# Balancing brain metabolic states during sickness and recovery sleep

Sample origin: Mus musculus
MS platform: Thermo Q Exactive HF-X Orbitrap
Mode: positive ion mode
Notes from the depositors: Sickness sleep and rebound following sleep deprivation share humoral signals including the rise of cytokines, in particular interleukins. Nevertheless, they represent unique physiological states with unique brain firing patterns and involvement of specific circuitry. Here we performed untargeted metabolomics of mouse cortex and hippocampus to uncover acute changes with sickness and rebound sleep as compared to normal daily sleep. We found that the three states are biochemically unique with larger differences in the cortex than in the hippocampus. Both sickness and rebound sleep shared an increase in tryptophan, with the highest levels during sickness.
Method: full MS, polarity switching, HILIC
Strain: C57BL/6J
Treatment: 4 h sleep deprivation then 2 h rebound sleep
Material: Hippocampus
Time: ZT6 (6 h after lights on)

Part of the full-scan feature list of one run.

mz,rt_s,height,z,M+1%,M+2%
260.185,182,1.4e6,-,-,-
264.268,182,6.1e5,-,-,-
89.071,182,3.1e5,-,-,-
171.112,183,3.9e6,-,-,-
250.093,183,2.3e6,1,12,-
196.118,183,1.2e6,-,-,-
136.087,183,3.3e5,-,-,-
782.567,183,3.0e5,1,63,-
138.066,184,3.9e5,-,-,-
220.091,184,3.6e5,-,-,-
87.055,184,3.6e5,-,-,-
126.066,184,3.5e5,-,-,-
152.081,184,3.1e5,-,-,-
240.071,186,4.9e5,-,-,-
212.090,186,3.8e5,-,-,-
212.070,186,3.3e5,-,-,-
203.102,186,3.0e5,-,-,-
122.081,187,1.7e6,-,-,-
85.076,187,9.6e5,-,-,-
285.297,188,3.5e5,-,-,-
184.096,190,1.3e6,1,13,-
220.124,190,5.3e5,-,-,-
212.100,190,4.7e5,-,-,-
323.180,190,3.5e5,-,-,-
324.091,191,3.3e5,-,-,-
179.092,191,3.1e5,-,-,-
185.092,191,2.7e5,-,-,-
194.084,192,5.0e6,-,-,-
202.107,192,2.6e6,-,-,-
246.114,192,4.9e5,-,-,-
242.099,193,8.4e5,-,-,-
423.181,193,6.4e5,-,-,-
85.076,194,1.3e6,-,-,-
220.112,194,5.5e5,-,-,-
220.111,194,4.2e5,-,-,-
212.120,194,3.9e5,-,-,-
318.134,194,3.0e5,-,-,-
126.022,195,4.6e5,-,-,-
168.032,196,5.7e5,-,-,-
337.148,197,1.4e6,1,17,-
219.086,197,5.5e5,-,-,-
85.076,199,1.9e6,-,-,-
355.159,199,1.1e6,1,20,-
103.086,199,4.5e5,-,-,-
372.185,199,3.3e5,-,-,-
246.169,201,9.7e5,-,-,-
315.157,201,3.9e5,-,-,-
212.089,202,5.0e5,-,-,-
99.044,202,2.9e5,-,-,-
194.084,203,5.0e6,-,-,-
113.034,204,1.2e6,-,-,-
85.076,204,9.2e5,-,-,-
150.112,204,5.7e5,-,-,-
489.396,204,3.8e5,-,-,-
212.070,205,3.6e5,-,-,-
122.081,206,1.4e6,-,-,-
172.206,206,1.1e6,1,10,-
171.076,210,7.7e5,-,-,-
663.451,210,3.9e5,-,-,-
85.076,214,2.5e6,-,-,-
112.087,214,1.6e6,-,-,-
110.071,214,1.1e6,-,-,-
103.086,214,7.3e5,-,-,-
109.076,214,4.3e5,-,-,-
128.118,214,3.3e5,-,-,-
101.034,214,3.2e5,-,-,-
115.086,214,3.0e5,-,-,-
144.065,215,5.8e5,-,-,-
146.081,217,3.1e5,-,-,-
162.076,219,1.2e6,-,-,-
120.065,220,3.3e5,-,-,-
98.071,221,2.9e6,-,-,-
112.087,221,2.3e6,-,-,-
140.082,221,1.5e6,-,-,-
73.076,221,1.3e6,-,-,-
122.071,221,1.3e6,-,-,-
97.076,221,1.1e6,-,-,-
84.055,221,1.0e6,-,-,-
137.082,221,9.2e5,-,-,-
136.087,221,7.7e5,-,-,-
179.092,221,7.1e5,-,-,-
163.097,221,6.6e5,-,-,-
85.076,221,5.7e5,-,-,-
123.066,221,5.7e5,-,-,-
126.066,221,5.6e5,-,-,-
154.097,221,5.5e5,-,-,-
149.082,221,5.3e5,-,-,-
165.077,221,5.0e5,-,-,-
152.081,221,4.2e5,-,-,-
167.092,221,3.9e5,-,-,-
193.108,221,3.9e5,-,-,-
170.092,221,3.9e5,-,-,-
128.082,221,3.7e5,-,-,-
103.086,221,3.7e5,-,-,-
169.108,221,3.6e5,-,-,-
164.093,221,3.4e5,-,-,-
206.103,221,3.4e5,-,-,-
175.098,221,3.3e5,-,-,-
181.108,221,3.1e5,-,-,-
148.087,221,3.0e5,-,-,-
